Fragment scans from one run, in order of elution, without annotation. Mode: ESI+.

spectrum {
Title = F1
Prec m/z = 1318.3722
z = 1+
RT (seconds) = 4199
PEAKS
{594.5930, 218};
{603.7599, 211};
{643.6725, 304};
{684.7203, 513};
{900.0855, 348};
{958.9307, 337};
{984.0322, 372};
{1039.4578, 238};
{1061.1523, 456};
{1105.1949, 203};
{1233.8091, 277};
{1261.8705, 226};
{1262.7751, 1000};
{1308.4053, 637}
}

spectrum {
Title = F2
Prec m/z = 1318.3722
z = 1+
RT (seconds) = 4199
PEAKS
{489.4193, 481};
{582.6976, 509};
{657.9897, 272};
{711.7687, 655};
{758.7022, 285};
{1036.3500, 409};
{1045.2831, 580};
{1233.8508, 886};
{1255.0620, 631};
{1265.6460, 403};
{1273.4452, 421};
{1280.7058, 520};
{1300.5045, 1000};
{1303.8447, 350}
}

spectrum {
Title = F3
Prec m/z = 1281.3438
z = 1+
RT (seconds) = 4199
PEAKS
{147.0653, 360};
{149.0447, 682};
{221.0838, 1000};
{222.0853, 323};
{223.0804, 343};
{225.0419, 513};
{281.0501, 669};
{282.0514, 366};
{283.0471, 470};
{299.0611, 296};
{341.0172, 427};
{343.0122, 366};
{355.0682, 349};
{357.0670, 316}
}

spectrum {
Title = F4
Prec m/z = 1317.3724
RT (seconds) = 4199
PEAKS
{657.5846, 144};
{662.9769, 166};
{711.6840, 142};
{994.2927, 118};
{1034.2365, 240};
{1042.8032, 241};
{1151.8770, 133};
{1228.4553, 195};
{1261.5819, 186};
{1285.4731, 104};
{1296.8966, 130};
{1299.1522, 475};
{1300.1860, 119};
{1317.3604, 1000}
}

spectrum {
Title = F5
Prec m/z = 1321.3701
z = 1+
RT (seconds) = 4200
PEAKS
{710.6592, 182};
{768.0391, 87};
{932.9229, 101};
{1083.3325, 96};
{1150.6353, 102};
{1208.0116, 77};
{1220.3588, 236};
{1231.1194, 76};
{1262.1544, 115};
{1266.3103, 86};
{1277.3754, 122};
{1302.3917, 83};
{1303.7679, 176};
{1321.3698, 1000}
}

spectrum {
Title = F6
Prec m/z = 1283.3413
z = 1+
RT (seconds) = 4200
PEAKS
{283.0328, 36};
{355.0698, 53};
{356.1391, 37};
{357.0753, 75};
{358.0850, 50};
{359.0977, 33};
{430.1061, 33};
{431.1148, 61};
{432.0980, 53};
{433.0977, 38};
{505.1138, 30};
{506.2028, 34};
{507.1610, 29};
{1283.3368, 1000}
}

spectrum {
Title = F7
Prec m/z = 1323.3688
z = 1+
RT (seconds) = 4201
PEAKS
{632.6052, 206};
{682.2009, 183};
{697.7773, 209};
{963.0208, 214};
{1016.5648, 193};
{1039.9613, 213};
{1105.9259, 201};
{1175.5303, 244};
{1264.7817, 242};
{1274.2560, 569};
{1289.5641, 207};
{1296.2224, 579};
{1305.1362, 1000};
{1306.1582, 447}
}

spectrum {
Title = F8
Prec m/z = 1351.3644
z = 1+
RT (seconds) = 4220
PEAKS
{147.0654, 301};
{149.0445, 615};
{207.0316, 351};
{221.0838, 1000};
{225.0423, 513};
{266.9982, 342};
{281.0503, 912};
{282.0507, 230};
{285.0089, 312};
{299.0609, 378};
{341.0170, 601};
{342.0174, 227};
{355.0689, 584};
{359.0275, 281}
}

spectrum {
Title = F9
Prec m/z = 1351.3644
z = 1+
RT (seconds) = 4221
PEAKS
{147.0653, 313};
{149.0445, 560};
{207.0319, 394};
{221.0838, 1000};
{225.0422, 553};
{266.9985, 312};
{281.0503, 936};
{285.0088, 312};
{299.0606, 454};
{341.0168, 679};
{342.0177, 262};
{355.0687, 653};
{359.0277, 401};
{415.0367, 217}
}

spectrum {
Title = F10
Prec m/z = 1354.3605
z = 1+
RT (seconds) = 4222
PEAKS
{147.0652, 429};
{149.0445, 732};
{207.0318, 371};
{221.0838, 1000};
{225.0423, 594};
{281.0504, 875};
{282.0507, 412};
{283.0472, 341};
{299.0604, 448};
{341.0167, 659};
{342.0173, 356};
{343.0147, 350};
{355.0691, 510};
{356.0694, 343}
}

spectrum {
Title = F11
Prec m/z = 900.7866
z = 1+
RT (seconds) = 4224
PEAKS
{550.6548, 84};
{551.6722, 140};
{552.6656, 146};
{553.6578, 119};
{577.6755, 97};
{578.6918, 187};
{579.6737, 173};
{600.6891, 77};
{601.6724, 101};
{625.6727, 69};
{626.6908, 266};
{627.6677, 305};
{883.1808, 193};
{883.9197, 1000}
}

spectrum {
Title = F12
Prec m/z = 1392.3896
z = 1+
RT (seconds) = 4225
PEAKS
{489.4937, 337};
{752.9283, 402};
{759.5704, 265};
{846.5918, 444};
{951.1185, 515};
{1080.2664, 450};
{1267.2106, 491};
{1286.5083, 359};
{1293.0774, 496};
{1322.2278, 268};
{1334.4698, 579};
{1358.0511, 673};
{1375.4353, 1000};
{1376.4362, 500}
}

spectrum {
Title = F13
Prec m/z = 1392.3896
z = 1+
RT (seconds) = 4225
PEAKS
{339.3822, 283};
{619.9650, 327};
{760.0022, 387};
{782.9868, 545};
{1023.0991, 426};
{1080.8593, 470};
{1163.1161, 264};
{1307.2783, 597};
{1335.2852, 492};
{1344.8691, 504};
{1356.2621, 614};
{1360.3401, 264};
{1374.5013, 1000};
{1375.8286, 591}
}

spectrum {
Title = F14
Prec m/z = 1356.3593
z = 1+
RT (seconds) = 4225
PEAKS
{341.0647, 371};
{343.0258, 354};
{355.1054, 763};
{356.0915, 649};
{357.1198, 835};
{358.0792, 432};
{359.1818, 287};
{429.1612, 561};
{430.1544, 597};
{431.1545, 1000};
{432.1418, 553};
{433.0953, 412};
{505.2035, 385};
{507.1831, 300}
}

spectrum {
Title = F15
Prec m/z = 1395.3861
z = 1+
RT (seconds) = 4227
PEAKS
{687.8475, 337};
{765.7644, 309};
{785.2976, 346};
{790.8516, 796};
{797.5945, 805};
{808.8179, 489};
{1144.0365, 422};
{1158.0850, 346};
{1194.0215, 559};
{1269.7021, 330};
{1335.1288, 907};
{1366.2188, 414};
{1377.1600, 1000};
{1378.2316, 505}
}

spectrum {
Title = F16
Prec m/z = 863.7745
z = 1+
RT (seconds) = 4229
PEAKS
{313.3204, 448};
{533.5015, 458};
{551.6297, 1000};
{552.6677, 284};
{563.5829, 391};
{564.5541, 436};
{565.5631, 249};
{569.5304, 312};
{578.5834, 260};
{589.5957, 379};
{590.5533, 444};
{607.6369, 235};
{845.7928, 361};
{846.7972, 855}
}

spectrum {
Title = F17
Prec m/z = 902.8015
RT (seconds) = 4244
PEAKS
{577.6470, 68};
{578.6531, 94};
{579.6135, 78};
{601.6578, 280};
{602.6613, 919};
{603.6218, 1000};
{604.6149, 326};
{605.6185, 321};
{628.6145, 33};
{629.6307, 40};
{631.6486, 40};
{867.8789, 88};
{884.8054, 95};
{885.8741, 887}
}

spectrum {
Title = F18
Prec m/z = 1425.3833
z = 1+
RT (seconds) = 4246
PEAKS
{147.0654, 359};
{149.0445, 697};
{207.0317, 410};
{221.0839, 1000};
{225.0423, 692};
{266.9983, 363};
{281.0502, 922};
{282.0491, 212};
{285.0089, 317};
{299.0605, 456};
{341.0168, 732};
{342.0175, 249};
{355.0685, 540};
{359.0273, 297}
}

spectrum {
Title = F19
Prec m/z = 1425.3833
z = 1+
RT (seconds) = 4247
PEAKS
{147.0654, 271};
{149.0445, 586};
{207.0318, 366};
{221.0839, 1000};
{225.0424, 576};
{239.0948, 208};
{266.9984, 269};
{281.0503, 958};
{285.0089, 261};
{299.0607, 480};
{341.0168, 748};
{355.0689, 509};
{356.0691, 194};
{359.0276, 341}
}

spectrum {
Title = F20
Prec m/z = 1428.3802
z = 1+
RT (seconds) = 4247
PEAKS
{149.0445, 557};
{207.0321, 390};
{221.0840, 1000};
{222.0835, 304};
{225.0424, 613};
{281.0505, 904};
{282.0506, 380};
{283.0480, 306};
{285.0081, 262};
{299.0604, 412};
{341.0173, 581};
{342.0173, 298};
{343.0154, 311};
{355.0696, 415}
}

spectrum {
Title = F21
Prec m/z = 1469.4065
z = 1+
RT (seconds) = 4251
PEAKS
{487.0861, 311};
{497.3533, 286};
{540.4346, 283};
{575.5922, 418};
{833.8424, 287};
{851.5199, 485};
{877.7058, 270};
{878.8722, 267};
{891.9420, 400};
{1423.2991, 321};
{1424.0602, 332};
{1427.6273, 1000};
{1434.7321, 367};
{1452.5660, 487}
}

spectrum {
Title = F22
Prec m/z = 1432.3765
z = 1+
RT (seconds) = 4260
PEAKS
{344.0306, 202};
{355.0674, 264};
{355.9853, 330};
{356.9844, 586};
{358.0724, 375};
{429.1835, 409};
{430.0408, 214};
{431.0533, 1000};
{432.1014, 641};
{433.1253, 385};
{505.1339, 396};
{506.1746, 228};
{507.1973, 359};
{508.1762, 250}
}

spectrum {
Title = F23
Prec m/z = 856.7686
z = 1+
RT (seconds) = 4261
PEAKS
{184.0049, 88};
{509.5703, 694};
{535.5818, 39};
{597.5887, 99};
{599.5600, 64};
{611.6157, 310};
{839.8085, 1000}
}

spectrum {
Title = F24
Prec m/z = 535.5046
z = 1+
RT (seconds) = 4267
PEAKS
{123.0549, 220};
{135.1109, 308};
{141.0594, 187};
{155.1280, 227};
{225.1534, 338};
{237.2329, 348};
{263.2910, 162};
{279.3319, 189};
{281.2596, 610};
{289.3368, 403};
{295.2851, 283};
{307.3221, 965};
{481.5756, 1000};
{517.5347, 750}
}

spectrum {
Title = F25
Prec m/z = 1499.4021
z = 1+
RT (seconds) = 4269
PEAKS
{325.0420, 382};
{340.9977, 552};
{342.0441, 129};
{355.0976, 1000};
{356.0756, 516};
{369.1562, 176};
{415.0637, 253};
{416.0130, 100};
{429.1545, 866};
{430.0388, 490};
{503.1367, 634};
{504.1906, 396};
{1465.2162, 122};
{1466.2249, 174}
}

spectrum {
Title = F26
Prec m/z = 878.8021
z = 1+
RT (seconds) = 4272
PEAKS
{577.6664, 305};
{578.6384, 1000};
{579.5851, 988};
{603.6740, 112};
{604.6335, 379};
{605.6116, 457};
{861.2271, 36};
{861.8777, 257}
}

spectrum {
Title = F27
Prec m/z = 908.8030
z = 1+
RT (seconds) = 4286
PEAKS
{563.6158, 772};
{597.5685, 35};
{599.6009, 35};
{603.5823, 79};
{604.5770, 38};
{609.6198, 87};
{623.6346, 59};
{624.8508, 45};
{625.6270, 1000};
{626.5751, 478};
{627.5732, 101};
{635.6917, 38};
{651.6061, 137};
{891.8121, 376}
}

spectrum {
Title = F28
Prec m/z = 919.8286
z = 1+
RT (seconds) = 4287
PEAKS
{577.5574, 971};
{590.6454, 478};
{591.6652, 422};
{603.6981, 384};
{635.6387, 440};
{636.6699, 306};
{637.7479, 392};
{649.6567, 480};
{650.6597, 361};
{663.5820, 407};
{860.0159, 368};
{863.9903, 304};
{901.9586, 1000};
{903.0354, 393}
}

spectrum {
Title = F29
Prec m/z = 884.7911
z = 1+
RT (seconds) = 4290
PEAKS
{183.9979, 99};
{535.6663, 84};
{537.6133, 319};
{538.6176, 982};
{539.5955, 727};
{599.6251, 75};
{600.6190, 197};
{601.6017, 251};
{610.6184, 109};
{611.6111, 163};
{625.5969, 141};
{626.6277, 454};
{627.6256, 480};
{867.8160, 1000}
}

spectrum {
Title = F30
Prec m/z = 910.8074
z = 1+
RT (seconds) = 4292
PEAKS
{178.1008, 63};
{184.0727, 1000};
{204.0919, 62};
{229.8532, 59};
{313.2532, 153};
{335.3702, 57};
{352.9404, 66};
{362.7520, 66};
{380.7944, 61};
{605.5385, 116};
{626.5245, 148};
{789.3785, 67};
{798.8917, 65};
{885.3048, 72}
}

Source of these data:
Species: Homo sapiens
MS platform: LTQ Orbitrap Velos
Material: Calu-3 2B4 cells
Method: lipidomics, positive mode
Treatment: MERS-CoV delta35 mutant infection
Time: 3 hours
Title: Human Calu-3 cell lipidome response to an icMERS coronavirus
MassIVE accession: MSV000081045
